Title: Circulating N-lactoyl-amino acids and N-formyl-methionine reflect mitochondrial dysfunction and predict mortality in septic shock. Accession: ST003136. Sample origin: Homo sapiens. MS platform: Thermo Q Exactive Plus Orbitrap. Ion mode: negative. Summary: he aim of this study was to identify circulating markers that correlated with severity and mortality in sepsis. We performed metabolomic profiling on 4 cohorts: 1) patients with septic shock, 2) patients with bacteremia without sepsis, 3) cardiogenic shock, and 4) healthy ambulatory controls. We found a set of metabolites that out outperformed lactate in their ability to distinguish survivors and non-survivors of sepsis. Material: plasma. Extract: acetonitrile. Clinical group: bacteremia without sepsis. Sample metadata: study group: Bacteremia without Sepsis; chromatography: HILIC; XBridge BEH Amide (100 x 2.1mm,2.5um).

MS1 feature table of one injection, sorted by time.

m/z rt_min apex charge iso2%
76.970 2.58 3.6e5 - -
288.620 2.58 3.1e5 2 -
127.999 2.58 3.0e5 - -
293.176 2.58 1.7e5 - -
188.939 2.58 1.3e5 - -
192.067 2.58 1.3e5 - -
179.038 2.58 1.2e5 - -
100.986 2.58 1.2e5 - -
270.943 2.58 1.1e5 - -
230.103 2.58 9.3e4 - -
189.113 2.58 7.2e4 - -
228.932 2.58 7.2e4 - -
156.955 2.58 6.7e4 - -
223.020 2.58 6.6e4 - -
552.292 2.58 5.3e4 - -
199.007 2.58 5.0e4 - -
200.986 2.58 4.9e4 - -
159.066 2.58 4.3e4 - -
144.067 2.58 4.2e4 - -
187.061 2.58 4.2e4 - -
232.925 2.58 3.8e4 - -
179.071 2.58 3.6e4 - -
283.191 2.58 3.5e4 - -
328.985 2.58 3.5e4 - -
158.046 2.58 3.5e4 - -
389.092 2.58 3.4e4 - -
265.144 2.58 3.3e4 - -
164.035 2.58 3.2e4 - -
185.082 2.58 3.2e4 - -
194.940 2.58 3.0e4 - -
196.025 2.58 3.0e4 - -
232.017 2.58 2.8e4 - -
122.976 2.58 2.8e4 - -
294.904 2.58 2.8e4 - -
319.191 2.58 2.8e4 - -
242.104 2.58 2.7e4 - -
214.940 2.58 2.7e4 - -
227.005 2.58 2.6e4 - -
492.271 2.58 2.4e4 - -
497.276 2.58 2.3e4 - -
213.086 2.58 2.2e4 - -
295.085 2.58 2.1e4 - -
377.161 2.58 1.9e4 - -
514.284 2.61 4.2e5 1 -
446.291 2.61 2.4e5 - -
87.006 2.61 2.1e5 - -
202.109 2.61 1.6e5 - -
470.289 2.61 1.5e5 1 -
530.310 2.61 1.3e5 1 -
164.978 2.61 1.1e5 - -
161.082 2.61 7.3e4 - -
158.950 2.61 6.8e4 - -
171.066 2.61 6.1e4 - -
152.071 2.61 5.5e4 - -
214.145 2.61 4.9e4 - -
156.001 2.61 4.4e4 - -
128.010 2.61 4.3e4 - -
97.030 2.61 4.2e4 - -
285.207 2.61 3.9e4 - -
295.112 2.61 3.9e4 - -
281.051 2.61 3.7e4 - -
90.028 2.61 3.4e4 - -
254.011 2.61 3.2e4 - -
139.007 2.61 3.1e4 - -
729.842 2.61 3.1e4 - -
201.077 2.61 3.0e4 - -
352.946 2.61 2.8e4 - -
245.093 2.61 2.8e4 - -
157.989 2.61 2.8e4 - -
341.074 2.61 2.7e4 - -
130.051 2.61 2.6e4 - -
506.349 2.61 2.5e4 - -
171.020 2.61 2.4e4 - -
126.056 2.61 2.3e4 - -
96.985 2.61 2.3e4 - -
127.015 2.61 2.3e4 - -
84.020 2.61 2.0e4 - -
165.092 2.61 1.9e4 - -
113.024 2.63 5.5e5 1 -
149.028 2.63 4.4e5 1 -
131.035 2.63 2.8e5 - -
161.056 2.63 1.2e5 - -
114.934 2.63 1.0e5 - -
173.082 2.63 9.0e4 - -
183.061 2.63 8.2e4 - -
154.062 2.63 7.5e4 - -
237.062 2.63 6.3e4 - -
112.004 2.63 6.2e4 - -
142.996 2.63 5.7e4 - -
116.063 2.63 5.2e4 - -
122.968 2.63 5.2e4 - -
173.004 2.63 4.5e4 - -
122.025 2.63 4.4e4 - -
165.019 2.63 3.7e4 - -
203.129 2.63 3.4e4 - -
471.242 2.63 3.1e4 - -
243.082 2.63 2.7e4 - -
134.036 2.63 2.6e4 - -
180.034 2.63 2.5e4 - -
135.030 2.63 2.3e4 - -
